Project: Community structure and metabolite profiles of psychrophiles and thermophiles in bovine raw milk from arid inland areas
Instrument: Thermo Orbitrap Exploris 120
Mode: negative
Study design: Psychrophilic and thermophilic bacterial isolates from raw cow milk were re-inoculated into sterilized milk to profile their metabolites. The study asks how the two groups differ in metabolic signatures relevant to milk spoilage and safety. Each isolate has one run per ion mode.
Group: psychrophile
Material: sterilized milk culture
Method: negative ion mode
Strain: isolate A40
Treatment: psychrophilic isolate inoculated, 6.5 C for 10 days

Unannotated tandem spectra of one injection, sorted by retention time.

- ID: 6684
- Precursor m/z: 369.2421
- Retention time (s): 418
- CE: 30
No.	Product m/z	intensity
1	100.075	231
2	168.990	918
3	183.863	270
4	323.155	628
5	323.334	1000
6	361.882	257

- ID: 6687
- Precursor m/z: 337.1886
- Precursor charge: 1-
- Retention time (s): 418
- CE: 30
No.	Product m/z	intensity
1	191.793	320
2	212.205	338
3	291.185	1000

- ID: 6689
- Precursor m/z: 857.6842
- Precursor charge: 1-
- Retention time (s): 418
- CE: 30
No.	Product m/z	intensity
1	168.044	295
2	279.235	24
3	283.266	41
4	307.265	88
5	797.657	1000
6	798.661	220

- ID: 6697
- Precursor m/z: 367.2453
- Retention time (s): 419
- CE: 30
No.	Product m/z	intensity
1	81.391	1000
2	137.549	879
3	252.388	969
4	277.931	926

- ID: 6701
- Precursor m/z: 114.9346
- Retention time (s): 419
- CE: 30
No.	Product m/z	intensity
1	97.932	18
2	114.935	1000

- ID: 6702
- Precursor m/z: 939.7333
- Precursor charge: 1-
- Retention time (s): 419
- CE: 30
No.	Product m/z	intensity
1	116.929	1000
2	117.929	172
3	527.189	307
4	528.190	462
5	541.205	240
6	542.210	684
7	543.211	709
8	613.231	158
9	614.228	172
10	615.222	174

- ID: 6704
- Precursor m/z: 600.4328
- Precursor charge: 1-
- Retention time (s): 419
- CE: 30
No.	Product m/z	intensity
1	79.958	7
2	80.965	12
3	116.929	7
4	255.235	10
5	267.235	9
6	294.244	17
7	298.277	11
8	511.169	11
9	554.520	20
10	600.432	1000

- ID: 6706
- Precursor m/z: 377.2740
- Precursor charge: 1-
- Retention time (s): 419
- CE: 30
No.	Product m/z	intensity
1	50.706	940
2	55.621	885
3	63.355	953
4	64.121	915
5	64.475	1000
6	113.999	926

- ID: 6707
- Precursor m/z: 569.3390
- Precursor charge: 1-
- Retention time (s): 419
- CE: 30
No.	Product m/z	intensity
1	391.236	1000
2	392.238	135
3	505.325	26
4	523.333	44

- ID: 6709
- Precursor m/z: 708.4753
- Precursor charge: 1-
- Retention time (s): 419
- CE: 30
No.	Product m/z	intensity
1	152.997	13
2	241.218	38
3	255.235	26
4	256.237	10
5	269.249	12
6	279.234	10
7	388.970	13
8	541.252	13
9	583.302	13
10	708.476	1000

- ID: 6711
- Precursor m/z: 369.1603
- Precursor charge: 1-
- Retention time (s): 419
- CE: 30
No.	Product m/z	intensity
1	168.990	755
2	209.069	331
3	323.155	667
4	323.333	1000
5	364.756	155

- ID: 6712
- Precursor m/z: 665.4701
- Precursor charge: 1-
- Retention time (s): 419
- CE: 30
No.	Product m/z	intensity
1	73.943	45
2	96.961	8
3	116.929	6
4	152.996	6
5	241.219	9
6	255.235	6
7	409.247	6
8	665.469	1000

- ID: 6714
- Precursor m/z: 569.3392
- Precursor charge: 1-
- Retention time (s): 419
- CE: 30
No.	Product m/z	intensity
1	80.966	40
2	391.169	24
3	391.235	665
4	392.238	1000
5	393.236	854
6	394.239	61
7	506.329	34
8	507.326	49
9	524.335	44
10	525.336	54

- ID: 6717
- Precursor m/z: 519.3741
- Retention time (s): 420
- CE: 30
No.	Product m/z	intensity
1	96.960	27
2	130.168	22
3	255.232	30
4	341.074	151
5	383.121	53
6	423.425	23
7	459.006	18
8	459.352	200
9	460.361	21
10	519.373	1000

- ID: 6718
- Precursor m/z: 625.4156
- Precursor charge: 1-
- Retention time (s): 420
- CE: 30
No.	Product m/z	intensity
1	69.492	39
2	625.418	1000

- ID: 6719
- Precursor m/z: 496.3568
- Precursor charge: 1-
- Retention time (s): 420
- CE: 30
No.	Product m/z	intensity
1	55.040	37
2	96.961	42
3	215.808	27
4	255.235	40
5	310.108	29
6	398.866	29
7	496.356	1000

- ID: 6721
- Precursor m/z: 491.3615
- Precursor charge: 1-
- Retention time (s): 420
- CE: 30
No.	Product m/z	intensity
1	235.102	23
2	433.265	1000
3	434.267	128

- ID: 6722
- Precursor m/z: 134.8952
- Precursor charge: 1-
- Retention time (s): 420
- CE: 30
No.	Product m/z	intensity
1	134.048	7
2	134.868	52
3	134.895	1000
4	134.922	7

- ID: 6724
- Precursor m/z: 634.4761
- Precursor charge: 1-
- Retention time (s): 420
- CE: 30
No.	Product m/z	intensity
1	70.499	43
2	257.214	9
3	503.056	30
4	634.475	1000

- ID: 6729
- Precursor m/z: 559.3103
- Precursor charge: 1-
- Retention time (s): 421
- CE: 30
No.	Product m/z	intensity
1	121.011	174
2	200.931	177
3	227.203	431
4	391.235	1000
5	559.306	246

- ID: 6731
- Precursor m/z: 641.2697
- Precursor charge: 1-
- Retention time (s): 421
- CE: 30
No.	Product m/z	intensity
1	96.961	45
2	116.929	1000
3	117.929	49
4	463.276	531
5	464.278	68
6	471.212	48
7	505.323	469
8	506.325	76
9	508.324	63
10	594.545	46

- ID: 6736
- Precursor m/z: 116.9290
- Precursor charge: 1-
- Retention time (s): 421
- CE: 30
No.	Product m/z	intensity
1	99.926	19
2	116.929	1000

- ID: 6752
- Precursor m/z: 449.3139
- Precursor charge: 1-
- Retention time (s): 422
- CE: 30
No.	Product m/z	intensity
1	91.060	380
2	225.009	646
3	271.034	1000
4	391.219	997

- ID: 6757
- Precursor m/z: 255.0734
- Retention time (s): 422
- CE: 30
No.	Product m/z	intensity
1	52.129	979
2	52.803	972
3	101.927	975
4	144.348	1000

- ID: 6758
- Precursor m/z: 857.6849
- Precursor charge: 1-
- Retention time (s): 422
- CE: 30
No.	Product m/z	intensity
1	168.044	290
2	279.234	31
3	283.266	40
4	307.266	85
5	797.658	1000
6	798.659	204

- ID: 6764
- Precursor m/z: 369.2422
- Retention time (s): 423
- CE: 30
No.	Product m/z	intensity
1	168.991	1000
2	191.956	266
3	323.155	642
4	323.332	965

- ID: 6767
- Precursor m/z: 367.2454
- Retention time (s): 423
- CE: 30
No.	Product m/z	intensity
1	221.277	890
2	264.032	1000

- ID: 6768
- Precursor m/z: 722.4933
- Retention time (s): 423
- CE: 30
No.	Product m/z	intensity
1	116.929	14
2	152.996	20
3	241.219	18
4	253.219	10
5	255.234	39
6	256.236	15
7	277.219	31
8	279.234	122
9	280.238	14
10	722.491	1000

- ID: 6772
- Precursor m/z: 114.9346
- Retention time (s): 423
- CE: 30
No.	Product m/z	intensity
1	97.932	21
2	114.935	1000

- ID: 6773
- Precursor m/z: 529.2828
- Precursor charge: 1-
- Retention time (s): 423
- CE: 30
No.	Product m/z	intensity
1	101.076	63
2	116.929	86
3	142.982	66
4	177.146	65
5	391.235	318
6	392.237	573
7	393.234	353
8	402.486	76
9	511.170	1000
10	512.176	164

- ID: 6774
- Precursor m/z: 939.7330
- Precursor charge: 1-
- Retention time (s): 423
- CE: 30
No.	Product m/z	intensity
1	116.929	1000
2	527.193	229
3	528.191	451
4	540.198	115
5	541.209	238
6	542.208	448
7	543.213	637
8	613.232	155
9	614.219	175
10	893.538	199

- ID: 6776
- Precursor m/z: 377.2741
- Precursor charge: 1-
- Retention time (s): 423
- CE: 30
No.	Product m/z	intensity
1	69.622	1000
2	103.984	925
3	164.567	915

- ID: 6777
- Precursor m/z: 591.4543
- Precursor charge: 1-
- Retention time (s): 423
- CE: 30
No.	Product m/z	intensity
1	80.966	42
2	96.961	41
3	152.996	17
4	257.213	699
5	258.218	41
6	279.233	17
7	333.212	226
8	334.215	21
9	337.170	25
10	591.452	1000

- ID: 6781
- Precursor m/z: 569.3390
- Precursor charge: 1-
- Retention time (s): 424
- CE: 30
No.	Product m/z	intensity
1	391.235	1000
2	392.238	127
3	489.433	40
4	505.323	31
5	523.333	47

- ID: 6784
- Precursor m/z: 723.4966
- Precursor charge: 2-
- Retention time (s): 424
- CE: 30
No.	Product m/z	intensity
1	152.996	57
2	255.233	25
3	277.218	54
4	278.222	15
5	279.234	383
6	280.237	77
7	281.247	21
8	415.226	29
9	678.612	16
10	723.494	1000

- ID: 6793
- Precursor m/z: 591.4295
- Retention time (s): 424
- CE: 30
No.	Product m/z	intensity
1	80.966	63
2	96.960	49
3	257.213	1000
4	258.217	57
5	333.212	326
6	334.215	24
7	337.171	32

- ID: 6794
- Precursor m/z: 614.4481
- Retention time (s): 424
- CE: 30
No.	Product m/z	intensity
1	79.958	14
2	80.966	10
3	281.251	16
4	283.265	47
5	348.222	7
6	382.213	8
7	409.205	14
8	410.209	19
9	568.526	9
10	614.450	1000

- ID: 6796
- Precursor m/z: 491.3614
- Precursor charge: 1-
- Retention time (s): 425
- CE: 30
No.	Product m/z	intensity
1	433.265	1000
2	434.268	130

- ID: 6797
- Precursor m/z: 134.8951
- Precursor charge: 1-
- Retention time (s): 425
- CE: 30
No.	Product m/z	intensity
1	134.047	5
2	134.868	40
3	134.895	1000
4	134.922	7
5	134.939	6

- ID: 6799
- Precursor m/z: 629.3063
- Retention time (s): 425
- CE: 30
No.	Product m/z	intensity
1	96.960	50
2	297.245	27
3	425.198	70
4	461.099	479
5	462.101	108
6	575.189	38
7	582.547	45
8	583.300	1000
9	583.552	30
10	584.300	198

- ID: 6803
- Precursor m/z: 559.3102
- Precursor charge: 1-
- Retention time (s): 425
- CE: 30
No.	Product m/z	intensity
1	71.995	188
2	117.931	173
3	227.202	608
4	248.973	197
5	391.232	1000
6	515.504	188
7	559.307	450

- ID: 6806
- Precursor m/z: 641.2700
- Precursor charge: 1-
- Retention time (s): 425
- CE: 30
No.	Product m/z	intensity
1	116.929	1000
2	117.929	55
3	374.238	217
4	375.243	52
5	463.275	410
6	464.277	56
7	471.215	48
8	505.323	370
9	506.325	57
10	508.326	58

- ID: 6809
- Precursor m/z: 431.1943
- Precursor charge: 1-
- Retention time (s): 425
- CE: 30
No.	Product m/z	intensity
1	52.064	25
2	162.917	139
3	177.903	103
4	178.911	206
5	187.926	36
6	300.809	28
7	413.183	197
8	414.184	44
9	415.247	25
10	431.195	1000

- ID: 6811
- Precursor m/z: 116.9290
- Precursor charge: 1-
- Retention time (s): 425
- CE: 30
No.	Product m/z	intensity
1	99.926	20
2	116.929	1000

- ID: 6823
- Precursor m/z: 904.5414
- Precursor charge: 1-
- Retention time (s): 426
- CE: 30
No.	Product m/z	intensity
1	99.926	53
2	116.929	1000
3	117.929	64

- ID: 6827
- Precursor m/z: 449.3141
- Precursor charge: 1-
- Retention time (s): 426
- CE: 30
No.	Product m/z	intensity
1	174.866	198
2	216.780	215
3	225.010	308
4	227.006	271
5	271.035	302
6	391.217	1000

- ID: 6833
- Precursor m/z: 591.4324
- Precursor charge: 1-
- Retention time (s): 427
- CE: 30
No.	Product m/z	intensity
1	211.208	26
2	257.213	1000
3	258.217	56
4	333.212	174

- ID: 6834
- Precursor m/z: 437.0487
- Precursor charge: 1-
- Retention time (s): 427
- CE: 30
No.	Product m/z	intensity
1	146.959	1000
2	148.957	236
3	260.073	977
4	261.076	432
5	281.032	199
6	288.079	271
7	391.236	241
8	398.076	199
9	400.073	203
10	437.050	781

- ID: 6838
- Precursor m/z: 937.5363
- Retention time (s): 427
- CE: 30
No.	Product m/z	intensity
1	116.929	505
2	279.234	272
3	526.188	722
4	540.202	402
5	541.211	1000
6	542.215	180
7	612.221	261
8	613.232	197
9	891.529	234
10	937.526	329

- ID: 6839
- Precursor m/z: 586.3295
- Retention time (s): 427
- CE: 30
No.	Product m/z	intensity
1	61.989	1000
2	80.965	294
3	255.234	197
4	541.250	223
5	586.330	507

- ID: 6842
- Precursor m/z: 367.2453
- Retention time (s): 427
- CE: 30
No.	Product m/z	intensity
1	50.075	939
2	71.024	814
3	103.059	846
4	107.862	841
5	109.112	763
6	164.909	1000
7	223.274	853

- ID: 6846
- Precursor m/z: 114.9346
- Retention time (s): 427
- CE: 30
No.	Product m/z	intensity
1	97.932	20
2	114.935	1000

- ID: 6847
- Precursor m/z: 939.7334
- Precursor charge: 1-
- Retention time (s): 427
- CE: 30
No.	Product m/z	intensity
1	116.929	1000
2	279.232	136
3	527.190	292
4	528.189	517
5	541.204	245
6	542.209	489
7	543.213	656
8	614.227	292
9	615.239	117
10	893.535	265

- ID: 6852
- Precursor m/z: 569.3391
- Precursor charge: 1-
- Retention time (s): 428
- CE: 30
No.	Product m/z	intensity
1	239.202	62
2	391.236	631
3	392.238	1000
4	393.236	727
5	394.237	51
6	506.326	41
7	507.324	41
8	524.337	35
9	525.336	43

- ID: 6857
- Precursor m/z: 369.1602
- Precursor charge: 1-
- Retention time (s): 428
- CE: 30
No.	Product m/z	intensity
1	88.125	292
2	163.113	683
3	168.990	1000
4	193.125	545
5	201.251	272
6	323.156	621
7	323.333	690
8	337.215	421

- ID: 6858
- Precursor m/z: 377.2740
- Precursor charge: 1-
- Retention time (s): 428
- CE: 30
No.	Product m/z	intensity
1	54.095	650
2	66.018	718
3	88.547	820
4	94.142	624
5	269.507	671
6	283.266	1000

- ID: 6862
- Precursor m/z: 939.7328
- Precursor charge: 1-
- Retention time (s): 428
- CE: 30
No.	Product m/z	intensity
1	111.857	77
2	116.929	1000
3	134.896	88
4	281.248	107
5	426.902	81
6	528.182	117
7	543.212	226
8	544.211	136
9	615.234	109
10	755.086	101

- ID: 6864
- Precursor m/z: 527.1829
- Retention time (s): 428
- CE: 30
No.	Product m/z	intensity
1	116.929	184
2	140.919	21
3	391.236	1000
4	392.240	140
5	393.236	57
6	394.238	84
7	463.272	23
8	465.257	40
9	481.288	54

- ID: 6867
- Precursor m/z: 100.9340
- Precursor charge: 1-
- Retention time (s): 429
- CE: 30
No.	Product m/z	intensity
1	59.014	18
2	73.030	42
3	100.934	1000

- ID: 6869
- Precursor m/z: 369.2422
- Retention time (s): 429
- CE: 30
No.	Product m/z	intensity
1	76.965	78
2	151.029	102
3	163.114	328
4	168.990	201
5	193.125	221
6	232.177	99
7	261.958	83
8	323.154	178
9	323.335	208
10	369.248	1000

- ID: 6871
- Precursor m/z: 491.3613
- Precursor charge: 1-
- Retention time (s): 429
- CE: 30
No.	Product m/z	intensity
1	433.265	1000
2	434.266	140

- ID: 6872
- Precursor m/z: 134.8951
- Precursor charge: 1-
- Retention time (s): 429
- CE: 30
No.	Product m/z	intensity
1	134.048	5
2	134.868	36
3	134.895	1000
4	134.922	8

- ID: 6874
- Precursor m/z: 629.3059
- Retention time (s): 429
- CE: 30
No.	Product m/z	intensity
1	295.265	54
2	296.268	47
3	425.200	57
4	461.100	499
5	462.101	98
6	575.186	39
7	582.551	38
8	583.300	1000
9	583.550	29
10	584.303	217

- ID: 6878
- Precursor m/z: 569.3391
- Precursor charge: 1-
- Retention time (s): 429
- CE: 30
No.	Product m/z	intensity
1	239.203	153
2	391.236	672
3	392.238	1000
4	393.235	709
5	394.237	55
6	506.323	21
7	507.325	37
8	524.337	23
9	525.330	64

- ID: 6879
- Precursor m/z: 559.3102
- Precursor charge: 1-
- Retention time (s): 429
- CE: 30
No.	Product m/z	intensity
1	119.933	161
2	227.203	570
3	308.995	167
4	391.236	1000
5	407.375	183

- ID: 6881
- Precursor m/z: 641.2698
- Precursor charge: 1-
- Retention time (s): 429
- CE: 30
No.	Product m/z	intensity
1	99.926	29
2	116.929	1000
3	117.929	49
4	463.276	371
5	464.276	35
6	470.214	28
7	471.215	34
8	505.323	293
9	506.326	63
10	508.324	36

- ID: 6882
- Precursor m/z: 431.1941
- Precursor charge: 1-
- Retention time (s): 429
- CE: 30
No.	Product m/z	intensity
1	66.899	23
2	90.917	23
3	100.934	32
4	160.902	31
5	162.917	148
6	177.904	88
7	178.911	253
8	198.762	22
9	413.184	154
10	431.195	1000

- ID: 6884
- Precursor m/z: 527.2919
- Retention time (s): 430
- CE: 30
No.	Product m/z	intensity
1	116.929	169
2	391.168	23
3	391.236	1000
4	391.303	30
5	392.237	122
6	393.237	40
7	394.236	56
8	463.275	42
9	465.256	55
10	481.287	67

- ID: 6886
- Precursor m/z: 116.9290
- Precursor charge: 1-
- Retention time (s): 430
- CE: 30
No.	Product m/z	intensity
1	99.926	21
2	116.929	1000

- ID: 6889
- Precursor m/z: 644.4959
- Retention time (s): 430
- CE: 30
No.	Product m/z	intensity
1	78.959	7
2	96.961	68
3	116.929	21
4	311.297	23
5	511.167	28
6	512.172	82
7	513.168	28
8	626.258	9
9	627.523	71
10	644.495	1000

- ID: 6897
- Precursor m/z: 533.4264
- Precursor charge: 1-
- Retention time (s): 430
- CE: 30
No.	Product m/z	intensity
1	96.960	23
2	201.041	9
3	245.830	6
4	383.328	5
5	401.043	7
6	533.426	1000

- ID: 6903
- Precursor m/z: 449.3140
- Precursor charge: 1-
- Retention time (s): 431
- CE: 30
No.	Product m/z	intensity
1	51.935	166
2	158.825	175
3	271.032	376
4	353.348	192
5	359.023	195
6	391.220	1000

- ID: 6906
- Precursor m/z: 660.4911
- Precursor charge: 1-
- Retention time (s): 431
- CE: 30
No.	Product m/z	intensity
1	110.986	13
2	116.929	9
3	241.219	13
4	255.234	22
5	269.249	8
6	283.229	16
7	394.264	15
8	511.169	57
9	529.182	15
10	660.490	1000

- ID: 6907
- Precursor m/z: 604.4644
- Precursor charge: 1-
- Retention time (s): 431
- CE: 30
No.	Product m/z	intensity
1	603.473	16
2	604.212	5
3	604.464	1000
4	604.597	5

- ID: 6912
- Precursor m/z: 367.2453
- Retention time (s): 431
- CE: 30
No.	Product m/z	intensity
1	86.004	1000
2	125.067	896
3	163.844	904

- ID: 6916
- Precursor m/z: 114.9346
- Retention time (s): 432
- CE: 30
No.	Product m/z	intensity
1	97.932	19
2	114.935	1000

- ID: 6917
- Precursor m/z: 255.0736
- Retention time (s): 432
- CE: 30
No.	Product m/z	intensity
1	50.761	807
2	52.686	969
3	65.956	1000
4	157.442	842
5	164.363	870
6	251.319	860

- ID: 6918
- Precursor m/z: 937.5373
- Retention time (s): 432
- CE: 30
No.	Product m/z	intensity
1	116.929	463
2	279.234	199
3	526.188	712
4	540.202	372
5	541.211	1000
6	542.214	145
7	612.224	244
8	613.237	167
9	891.518	199
10	937.528	332

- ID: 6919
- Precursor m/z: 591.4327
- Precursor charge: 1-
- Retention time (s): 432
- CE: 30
No.	Product m/z	intensity
1	211.208	28
2	257.213	1000
3	258.217	52
4	333.212	158

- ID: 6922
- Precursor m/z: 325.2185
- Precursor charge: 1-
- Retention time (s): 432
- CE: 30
No.	Product m/z	intensity
1	73.106	7
2	73.940	7
3	107.050	36
4	149.098	161
5	150.103	9
6	158.898	7
7	163.113	195
8	205.161	43
9	325.220	1000

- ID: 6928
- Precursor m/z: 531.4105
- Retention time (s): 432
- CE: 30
No.	Product m/z	intensity
1	59.047	37
2	96.960	29
3	244.832	217
4	245.832	28
5	259.819	116
6	260.825	68
7	396.196	30
8	495.100	30
9	513.169	32
10	531.410	1000

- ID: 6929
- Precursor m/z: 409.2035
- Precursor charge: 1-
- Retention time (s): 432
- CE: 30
No.	Product m/z	intensity
1	272.095	48
2	273.077	151
3	312.140	27
4	340.135	26
5	391.236	1000
6	391.302	34
7	392.237	112
8	409.200	659

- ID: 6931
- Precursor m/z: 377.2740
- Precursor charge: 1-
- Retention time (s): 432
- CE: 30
No.	Product m/z	intensity
1	154.104	1000
2	177.063	945
3	204.183	917
4	278.896	974

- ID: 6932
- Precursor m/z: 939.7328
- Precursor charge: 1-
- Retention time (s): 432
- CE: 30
No.	Product m/z	intensity
1	116.929	1000
2	527.194	336
3	528.189	721
4	541.209	329
5	542.210	785
6	543.210	809
7	544.218	184
8	614.231	320
9	615.230	178
10	893.539	295

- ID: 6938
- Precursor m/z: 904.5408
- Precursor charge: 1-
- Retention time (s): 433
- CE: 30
No.	Product m/z	intensity
1	99.926	52
2	116.929	1000
3	117.929	56

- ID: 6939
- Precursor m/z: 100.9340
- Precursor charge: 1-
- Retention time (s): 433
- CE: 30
No.	Product m/z	intensity
1	73.030	22
2	94.949	8
3	100.934	1000

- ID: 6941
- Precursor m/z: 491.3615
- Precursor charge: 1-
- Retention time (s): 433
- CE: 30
No.	Product m/z	intensity
1	331.272	25
2	433.265	1000
3	434.265	117

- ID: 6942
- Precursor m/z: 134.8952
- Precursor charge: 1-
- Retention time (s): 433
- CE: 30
No.	Product m/z	intensity
1	134.868	36
2	134.895	1000
3	134.922	8

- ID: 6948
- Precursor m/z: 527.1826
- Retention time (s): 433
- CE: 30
No.	Product m/z	intensity
1	116.929	149
2	391.169	27
3	391.236	1000
4	392.238	134
5	393.235	53
6	394.238	88
7	463.277	36
8	465.255	41
9	481.290	47

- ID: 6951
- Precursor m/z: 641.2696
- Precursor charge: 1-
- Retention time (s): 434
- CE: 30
No.	Product m/z	intensity
1	99.926	26
2	116.929	1000
3	117.929	44
4	463.275	303
5	464.280	39
6	470.216	25
7	471.211	37
8	505.323	262
9	506.325	42
10	508.322	43

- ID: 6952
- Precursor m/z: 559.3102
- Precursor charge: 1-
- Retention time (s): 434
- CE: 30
No.	Product m/z	intensity
1	165.913	69
2	227.202	1000
3	391.235	333
4	559.310	225

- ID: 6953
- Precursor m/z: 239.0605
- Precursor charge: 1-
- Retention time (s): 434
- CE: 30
No.	Product m/z	intensity
1	91.022	59
2	223.029	1000
3	224.030	70

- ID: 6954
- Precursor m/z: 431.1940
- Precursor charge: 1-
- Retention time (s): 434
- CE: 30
No.	Product m/z	intensity
1	100.934	45
2	118.937	24
3	144.906	24
4	162.917	146
5	177.904	85
6	178.912	281
7	179.917	39
8	234.124	24
9	413.186	171
10	431.195	1000

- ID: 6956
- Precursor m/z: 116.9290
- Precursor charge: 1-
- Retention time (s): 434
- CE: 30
No.	Product m/z	intensity
1	99.926	20
2	116.929	1000

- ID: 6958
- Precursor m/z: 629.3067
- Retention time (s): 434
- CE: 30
No.	Product m/z	intensity
1	70.055	24
2	295.263	28
3	409.201	41
4	425.201	52
5	461.099	482
6	462.100	101
7	575.189	43
8	582.546	43
9	583.300	1000
10	584.302	229

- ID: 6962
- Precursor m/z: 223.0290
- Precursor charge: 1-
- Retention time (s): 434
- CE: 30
No.	Product m/z	intensity
1	222.973	6
2	223.029	1000
3	223.086	6

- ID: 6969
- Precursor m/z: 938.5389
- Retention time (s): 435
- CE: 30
No.	Product m/z	intensity
1	116.929	810
2	526.188	833
3	527.190	729
4	540.202	336
5	541.209	1000
6	542.214	683
7	612.224	247
8	613.230	291
9	892.525	261
10	938.544	379

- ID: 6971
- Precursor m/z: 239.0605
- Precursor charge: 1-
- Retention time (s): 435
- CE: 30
No.	Product m/z	intensity
1	91.023	95
2	223.029	1000
3	224.030	649
4	225.027	133

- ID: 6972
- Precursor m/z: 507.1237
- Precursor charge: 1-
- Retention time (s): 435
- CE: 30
No.	Product m/z	intensity
1	82.910	82
2	130.137	84
3	165.041	87
4	179.209	86
5	223.029	123
6	310.934	95
7	461.099	1000
8	462.100	199

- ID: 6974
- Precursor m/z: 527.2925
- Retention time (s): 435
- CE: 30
No.	Product m/z	intensity
1	116.929	175
2	220.839	20
3	391.236	1000
4	392.239	132
5	393.238	43
6	394.238	52
7	433.263	24
8	465.255	38
9	481.287	54
